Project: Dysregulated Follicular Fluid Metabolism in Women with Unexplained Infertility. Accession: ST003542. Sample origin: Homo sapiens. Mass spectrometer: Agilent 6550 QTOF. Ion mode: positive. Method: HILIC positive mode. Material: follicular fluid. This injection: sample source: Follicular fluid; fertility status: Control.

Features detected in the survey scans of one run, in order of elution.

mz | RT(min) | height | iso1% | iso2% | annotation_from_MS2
483.381 | 5.89 | 2.0e4 | - | - |
412.345 | 5.89 | 2.0e4 | - | - |
120.079 | 5.89 | 1.9e4 | - | - |
286.269 | 5.89 | 1.7e4 | - | - |
569.375 | 5.89 | 1.7e4 | 38 | - |
314.263 | 5.89 | 1.6e4 | - | - |
511.373 | 5.89 | 1.4e4 | - | - |
357.305 | 5.89 | 1.4e4 | - | - |
526.423 | 5.89 | 1.4e4 | - | - |
375.315 | 5.89 | 1.3e4 | - | - |
384.263 | 5.89 | 1.3e4 | - | - |
455.387 | 5.89 | 1.2e4 | - | - |
315.223 | 5.89 | 1.2e4 | - | - |
554.411 | 5.89 | 1.2e4 | - | - |
394.246 | 5.89 | 1.1e4 | - | - |
584.419 | 5.89 | 1.0e4 | - | - |
268.174 | 5.89 | 9.9e3 | - | - |
271.222 | 5.89 | 9.9e3 | - | - |
204.122 | 5.95 | 1.0e6 | 9 | - | C9H18NO4+
164.928 | 5.95 | 2.1e4 | - | - |
261.237 | 5.95 | 1.6e4 | - | - |
200.185 | 5.95 | 1.5e4 | - | - |
412.259 | 5.95 | 1.4e4 | - | - |
465.128 | 5.95 | 1.3e4 | - | - |
443.146 | 6.01 | 2.4e4 | - | - |
421.166 | 6.07 | 3.9e5 | 15 | - |
235.059 | 6.07 | 3.4e5 | - | - |
416.210 | 6.07 | 1.1e5 | 18 | 5 |
333.109 | 6.07 | 4.1e4 | - | - |
245.061 | 6.07 | 2.1e4 | - | - |
455.115 | 6.13 | 2.7e4 | 24 | - |
258.168 | 6.13 | 1.6e4 | - | - |
388.144 | 6.13 | 1.2e4 | - | - |
118.085 | 6.19 | 5.6e4 | - | - |
423.107 | 6.19 | 1.5e4 | - | - |
309.148 | 6.19 | 1.1e4 | - | - |
451.222 | 6.19 | 1.0e4 | - | - |
465.191 | 6.24 | 2.4e5 | 18 | 3 |
289.087 | 6.24 | 2.0e5 | 10 | - |
460.236 | 6.24 | 1.6e5 | 17 | 22 |
